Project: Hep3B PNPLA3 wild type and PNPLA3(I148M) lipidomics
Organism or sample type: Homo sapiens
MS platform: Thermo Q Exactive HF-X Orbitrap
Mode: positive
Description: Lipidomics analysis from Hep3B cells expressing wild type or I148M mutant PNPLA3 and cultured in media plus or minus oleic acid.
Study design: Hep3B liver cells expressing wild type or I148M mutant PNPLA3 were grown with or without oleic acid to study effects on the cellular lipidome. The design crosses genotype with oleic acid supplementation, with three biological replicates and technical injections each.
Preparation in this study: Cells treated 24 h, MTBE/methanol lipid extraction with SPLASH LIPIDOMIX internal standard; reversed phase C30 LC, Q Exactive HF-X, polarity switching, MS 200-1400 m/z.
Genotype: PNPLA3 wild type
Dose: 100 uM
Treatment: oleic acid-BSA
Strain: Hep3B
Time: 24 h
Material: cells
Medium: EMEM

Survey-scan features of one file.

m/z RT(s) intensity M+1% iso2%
730.6820 728 6.6e5 - -
1370.0926 728 6.6e5 81 -
686.2015 728 6.5e5 - -
264.2682 729 4.3e6 19 -
502.4979 729 3.9e6 46 -
576.4747 729 3.5e6 35 12
600.4676 729 1.2e6 - -
1527.1155 729 7.4e5 - -
695.6453 729 6.7e5 - -
1564.1235 729 5.9e5 - -
766.3447 729 5.9e5 - -
688.6351 729 5.4e5 - -
1113.9885 729 5.3e5 109 -
613.5186 730 3.3e6 44 15
1076.0300 730 1.6e6 89 37
282.2789 730 1.1e6 - -
666.6581 730 9.1e5 - -
890.6554 730 8.8e5 - -
1636.5293 730 8.3e5 60 -
1078.7246 730 5.5e5 - -
582.5561 730 4.4e6 38 -
1332.0793 730 8.7e5 76 -
490.4979 730 6.4e5 - -
1292.0506 730 5.1e5 - -
840.5716 731 2.4e6 43 -
1124.9761 731 1.6e6 74 37
702.5357 731 1.2e6 - -
628.4986 731 1.0e6 39 -
693.6862 731 8.7e5 - -
683.6566 731 6.3e5 - -
565.5185 731 6.1e5 - -
776.5445 732 5.1e6 48 13
658.5095 732 1.5e6 - -
718.6455 732 1.2e6 - -
668.6166 732 1.0e6 - -
864.5731 732 8.5e5 59 -
848.6174 732 6.8e5 - -
468.3889 732 6.6e5 - -
526.5191 732 5.6e5 - -
837.5455 733 1.7e6 - -
419.3150 733 5.1e5 - -
839.5619 734 3.7e6 - -
682.6531 734 2.7e6 - -
918.6063 734 2.1e6 52 20
665.6548 734 2.1e6 - -
641.5494 734 1.9e6 48 15
658.5403 734 1.7e6 57 -
663.4946 734 1.1e6 - -
664.4975 734 7.3e5 - -
886.6314 735 1.2e6 52 -
719.6081 735 9.1e5 51 -
582.5093 735 8.9e5 - -
901.5780 735 7.8e5 - -
852.5076 736 5.3e5 - -
702.6512 737 1.3e6 - -
833.6522 737 6.4e5 - -
804.5507 737 6.3e5 - -
772.6486 737 6.0e5 - -
695.6442 737 5.1e5 67 -
570.4570 737 1.8e6 - -
699.6031 737 1.1e6 - -
313.3208 737 7.1e5 - -
591.5341 738 2.0e6 42 -
844.5840 738 1.6e6 50 -
683.6081 738 1.6e6 - -
561.4482 738 9.9e5 - -
572.5242 738 5.1e5 - -
540.4464 739 1.2e6 - -
290.2686 739 5.2e5 - -
730.6822 739 5.2e5 - -
723.6014 740 2.1e6 - -
667.6129 740 1.8e6 - -
227.0700 740 1.0e6 - -
902.8166 740 7.3e5 - -
801.6090 740 6.5e5 - -
681.6499 741 5.5e6 - -
745.6559 741 2.3e6 52 13
577.5185 741 2.2e6 - -
614.4834 741 2.0e6 - -
729.6607 741 1.6e6 39 -
482.4046 741 1.2e6 - -
556.4413 741 1.1e6 - -
613.4796 741 9.4e5 - -
688.5202 741 7.8e5 - -
608.5245 741 7.3e5 - -
659.5131 741 6.7e5 - -
603.4377 741 6.5e5 - -
707.4902 741 6.5e5 - -
438.3785 741 6.4e5 - -
802.5602 741 5.8e5 - -
274.2737 742 1.8e6 - -
587.4642 742 1.6e6 45 -
665.5981 742 1.4e6 50 -
707.6047 742 1.3e6 61 -
657.5926 742 1.2e6 - -
452.3941 742 6.7e5 - -
719.6478 742 6.0e5 - -
724.6047 743 1.2e6 - -
526.4310 744 1.8e6 - -
578.5222 744 9.8e5 - -
742.5731 744 9.7e5 40 -
684.6110 744 8.4e5 - -
637.4790 744 7.7e5 49 -
704.6306 744 6.7e5 - -
586.5164 745 2.2e6 39 -
790.5739 745 7.2e5 - -
882.5982 745 1.6e6 - -
632.5246 745 1.6e6 34 -
496.4204 745 9.0e5 - -
828.5754 745 7.2e5 - -
856.5815 746 3.7e6 43 -
858.5971 746 3.7e6 61 -
564.5347 746 3.6e6 45 -
512.4153 746 1.0e6 - -
771.5631 746 9.3e5 - -
743.5412 747 5.6e6 - -
932.6217 747 4.9e6 42 -
546.5242 747 3.8e6 42 -
655.5658 747 3.6e6 45 -
772.5264 747 3.0e6 45 -
744.5888 747 2.0e6 - -
603.5341 747 1.8e6 - -
915.5941 747 1.6e6 - -
719.5418 747 6.4e5 - -
740.4250 748 4.9e6 - -
728.7802 748 4.8e6 - -
1570.1744 748 3.1e6 64 -
757.6197 748 2.9e6 50 -
729.7737 748 2.1e6 - -
1465.1678 748 1.7e6 - -
1516.1282 749 2.7e6 109 -
1506.1407 749 2.1e6 - -
1568.1603 749 1.7e6 102 -
1490.1121 749 1.5e6 - -
1596.1906 750 2.3e6 87 -
734.2134 750 1.8e6 - -
1594.1753 750 1.4e6 - -
795.5695 751 5.8e6 - -
629.5497 751 4.7e6 53 -
889.5782 751 2.4e6 - -
1519.1448 751 2.1e6 - -
1491.1860 751 2.0e6 - -
906.6051 752 5.9e6 58 -
1518.6430 752 2.9e6 - -
1138.8580 752 2.4e6 - -
1887.9477 752 1.7e6 - -
1524.1741 753 6.9e6 - -
1528.1337 753 2.4e6 98 -
779.5578 753 2.1e6 - -
798.5386 753 2.0e6 - -
771.5745 753 3.4e6 74 -
1151.8646 753 2.6e6 - -
761.9826 753 2.3e6 - -
1542.1456 753 1.9e6 119 102
214.3942 754 5.0e6 - -
1900.4536 754 3.9e6 72 -
755.4775 755 5.6e6 - -
767.7725 755 5.3e6 30 -
760.7350 755 5.1e6 52 -
760.4097 755 4.0e6 - -
1900.9566 755 3.2e6 - -
651.5347 756 3.8e6 - -
1531.1459 756 1.9e6 156 -
1532.6566 756 1.7e6 - -
760.2122 757 4.0e6 130 -
1152.3666 757 2.6e6 - -
1578.1469 758 4.9e6 78 63
1544.1561 758 2.6e6 101 -
780.0575 758 1.5e6 - -
1164.8751 759 3.5e6 - -
761.7157 759 2.6e6 - -
1165.3735 759 2.3e6 - -
1914.4636 759 2.0e6 - -
692.5219 760 4.5e6 47 -
302.7919 760 1.8e6 - -
786.1962 762 3.9e6 44 -
794.1078 762 3.5e6 - -
910.6443 762 2.2e6 - -
786.9842 762 1.9e6 - -
1544.6572 762 1.7e6 - -
840.5739 763 6.0e6 60 -
1557.6657 763 3.3e6 - -
787.0146 763 3.2e6 - -
793.0909 764 6.4e6 - -
908.6223 764 2.6e6 - -
1177.8812 764 2.0e6 - -
806.0733 764 1.4e6 - -
1569.1638 764 1.3e6 - -
781.1800 765 3.9e6 - -
631.5655 765 2.3e6 - -
1570.6755 765 1.8e6 130 -
760.7600 765 1.7e6 - -
1651.1735 765 1.6e6 - -
786.4895 766 5.6e6 54 -
797.5885 766 1.8e6 - -
787.6713 766 5.3e6 - -
865.5781 766 4.8e6 - -
814.5589 766 3.3e6 44 -
740.5193 766 2.1e6 - -
787.0275 766 2.1e6 - -
